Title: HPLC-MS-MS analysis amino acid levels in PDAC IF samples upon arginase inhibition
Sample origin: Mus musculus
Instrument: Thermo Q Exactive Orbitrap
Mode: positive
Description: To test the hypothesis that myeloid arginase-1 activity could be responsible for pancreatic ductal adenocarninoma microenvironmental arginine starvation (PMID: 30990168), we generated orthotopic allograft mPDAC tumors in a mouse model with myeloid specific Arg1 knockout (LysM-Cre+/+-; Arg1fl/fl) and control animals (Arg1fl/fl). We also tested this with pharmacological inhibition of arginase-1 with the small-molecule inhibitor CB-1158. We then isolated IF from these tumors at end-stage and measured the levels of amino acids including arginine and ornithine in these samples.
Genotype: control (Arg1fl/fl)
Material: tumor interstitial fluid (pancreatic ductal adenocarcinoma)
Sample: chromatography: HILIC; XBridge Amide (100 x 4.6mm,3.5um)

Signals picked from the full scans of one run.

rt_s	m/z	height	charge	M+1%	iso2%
415	168.960	8.3e4	-	-	-
415	263.139	7.9e4	-	-	-
415	230.916	7.6e4	-	-	-
415	60.058	6.5e4	-	-	-
415	214.943	6.2e4	-	-	-
415	363.162	5.7e4	-	-	-
415	170.958	5.7e4	-	-	-
415	304.211	5.3e4	-	-	-
415	300.201	4.8e4	-	-	-
415	271.092	4.0e4	-	-	-
415	344.269	3.9e4	-	-	-
415	164.128	3.6e4	-	-	-
415	176.128	3.6e4	-	-	-
415	154.123	3.5e4	-	-	-
417	240.102	8.1e5	1	17	-
417	113.107	3.1e5	-	-	-
417	156.984	1.8e5	-	-	-
417	137.059	8.7e4	-	-	-
417	143.081	8.3e4	-	-	-
417	218.082	7.0e4	-	-	-
417	216.021	4.0e4	-	-	-
418	358.207	1.6e5	-	-	-
418	108.068	3.8e4	-	-	-
418	143.118	3.5e4	-	-	-
420	244.154	4.3e5	-	-	-
421	116.107	2.9e5	1	7	-
421	411.117	1.1e5	-	-	-
421	150.119	6.1e4	-	-	-
421	225.196	4.7e4	-	-	-
421	173.165	4.3e4	-	-	-
421	152.116	3.9e4	-	-	-
421	83.063	3.4e4	-	-	-
423	112.050	3.0e5	-	-	-
423	228.098	1.2e5	-	-	-
423	314.180	1.2e5	-	-	-
423	271.074	6.6e4	-	-	-
424	283.050	6.0e4	-	-	-
424	150.106	4.7e4	-	-	-
424	88.064	3.2e4	-	-	-
426	338.050	2.8e5	-	-	-
426	173.081	2.1e5	-	-	-
426	177.043	2.0e5	-	-	-
426	232.164	1.5e5	1	9	-
426	342.044	7.2e4	-	-	-
426	287.044	4.7e4	-	-	-
426	85.028	3.9e4	-	-	-
426	264.126	3.3e4	-	-	-
426	85.028	3.1e4	-	-	-
428	179.040	2.0e5	-	-	-
428	232.166	1.9e5	1	7	-
428	340.047	1.9e5	-	-	-
428	336.052	1.5e5	-	-	-
428	232.144	1.5e5	-	-	-
428	285.046	8.5e4	-	-	-
428	232.170	6.8e4	-	-	-
428	232.173	3.8e4	-	-	-
428	310.131	3.6e4	-	-	-
429	130.050	5.6e5	-	-	-
429	158.081	2.3e5	-	-	-
429	233.152	1.1e5	-	-	-
429	127.050	6.4e4	-	-	-
429	364.196	5.2e4	-	-	-
429	146.027	3.3e4	-	-	-
431	159.076	2.1e5	-	-	-
431	204.086	1.6e5	-	-	-
431	173.092	1.6e5	-	-	-
431	172.097	1.1e5	-	-	-
431	135.066	8.5e4	-	-	-
431	204.123	6.8e4	-	-	-
431	244.190	6.0e4	-	-	-
431	186.112	5.8e4	-	-	-
431	186.076	5.6e4	-	-	-
431	133.072	3.1e4	-	-	-
432	134.027	6.4e5	-	-	-
432	144.065	4.6e5	-	-	-
432	219.079	4.3e5	-	-	-
432	270.154	3.3e5	-	-	-
432	222.097	2.2e5	-	-	-
432	106.086	1.9e5	-	-	-
432	253.128	1.3e5	-	-	-
432	169.061	1.2e5	-	-	-
432	285.083	1.1e5	-	-	-
432	127.073	8.8e4	-	-	-
432	131.082	8.4e4	-	-	-
432	219.122	7.4e4	-	-	-
432	176.038	6.0e4	-	-	-
432	170.117	6.0e4	-	-	-
432	186.058	4.1e4	-	-	-
432	319.080	3.5e4	-	-	-
432	155.081	3.2e4	-	-	-
433	138.043	8.1e5	-	-	-
433	444.193	6.4e5	-	-	-
433	434.166	5.7e5	-	-	-
433	270.085	2.6e5	-	-	-
433	256.118	2.6e5	-	-	-
433	123.117	2.4e5	-	-	-
433	111.092	2.2e5	-	-	-
433	275.110	2.0e5	-	-	-
433	178.072	1.5e5	-	-	-
433	390.161	1.4e5	-	-	-
433	195.099	1.3e5	-	-	-
433	260.149	9.4e4	-	-	-
433	147.076	7.4e4	-	-	-
433	190.107	7.1e4	-	-	-
433	168.138	6.2e4	-	-	-
433	152.071	6.1e4	-	-	-
433	123.084	5.8e4	-	-	-
433	152.057	5.7e4	-	-	-
433	130.061	5.0e4	-	-	-
435	190.144	5.6e5	-	-	-
435	218.186	3.3e5	-	-	-
435	243.218	2.9e5	-	-	-
435	385.316	2.0e5	-	-	-
435	332.096	1.9e5	-	-	-
435	186.162	1.9e5	-	-	-
435	114.892	1.9e5	-	-	-
435	246.206	1.7e5	-	-	-
435	274.164	1.6e5	-	-	-
435	365.002	1.6e5	-	-	-
435	371.300	1.3e5	-	-	-
435	288.180	1.3e5	-	-	-
435	170.060	1.1e5	-	-	-
435	454.744	9.9e4	-	-	-
435	206.165	6.8e4	-	-	-
435	184.097	6.2e4	-	-	-
435	156.102	5.9e4	-	-	-
435	326.280	5.8e4	-	-	-
435	286.150	5.8e4	-	-	-
435	117.057	4.7e4	-	-	-
435	84.044	4.2e4	-	-	-
436	130.065	7.7e5	1	10	-
436	153.090	7.5e5	-	-	-
436	278.171	6.0e5	-	-	-
436	159.092	5.4e5	1	20	13
436	217.140	5.2e5	-	-	-
436	144.081	5.0e5	-	-	-
436	207.112	3.4e5	-	-	-
436	158.090	3.0e5	-	-	-
436	132.081	2.7e5	-	-	-
436	206.094	2.6e5	-	-	-
436	265.035	2.5e5	-	-	-
436	249.061	2.3e5	-	-	-
436	303.065	1.8e5	-	-	-
436	289.186	1.8e5	-	-	-
436	231.084	1.7e5	-	-	-
436	262.201	1.7e5	-	-	-
436	206.078	1.4e5	-	-	-
436	177.102	1.3e5	-	-	-
436	231.134	1.1e5	-	-	-
436	400.182	9.1e4	-	-	-
436	281.009	9.1e4	-	-	-
436	432.730	9.1e4	-	-	-
436	174.113	8.8e4	-	-	-
436	77.038	8.6e4	-	-	-
436	302.159	8.0e4	-	-	-
436	75.057	5.4e4	-	-	-
436	182.081	4.5e4	-	-	-
436	215.175	4.4e4	-	-	-
438	229.154	8.7e5	-	-	-
438	118.065	6.5e5	-	-	-
438	134.106	5.8e5	-	-	-
438	243.053	5.8e5	1	14	-
438	169.084	5.8e5	-	-	-
438	111.081	5.2e5	-	-	-
438	146.060	5.1e5	-	-	-
438	178.118	4.5e5	-	-	-
438	167.083	4.4e5	-	-	-
438	209.102	3.8e5	-	-	-
438	131.049	3.6e5	-	-	-
438	149.060	3.3e5	-	-	-
438	174.107	2.9e5	-	-	-
438	140.079	2.8e5	-	-	-
438	103.054	2.8e5	-	-	-
438	199.116	2.7e5	-	-	-
438	152.107	2.7e5	-	-	-
438	226.128	2.5e5	-	-	-
438	190.086	2.4e5	-	-	-
438	177.120	1.8e5	-	-	-
438	236.051	1.7e5	-	-	-
438	264.054	1.6e5	-	-	-
438	107.049	1.5e5	-	-	-
438	226.024	1.5e5	-	-	-
438	346.331	1.4e5	-	-	-
438	287.125	1.4e5	-	-	-
438	326.145	1.3e5	-	-	-
438	247.058	1.3e5	-	-	-
438	125.071	1.3e5	-	-	-
438	274.081	1.2e5	-	-	-
438	410.717	1.1e5	-	-	-
438	202.107	1.0e5	-	-	-
438	243.134	8.8e4	-	-	-
438	112.076	6.8e4	-	-	-
438	91.052	5.9e4	-	-	-
439	170.081	7.2e5	-	-	-
439	408.177	5.0e5	1	25	-
439	140.125	4.4e5	-	-	-
439	418.205	4.3e5	-	-	-
439	259.165	3.3e5	-	-	-
439	176.124	2.6e5	-	-	-
439	114.072	2.1e5	-	-	-
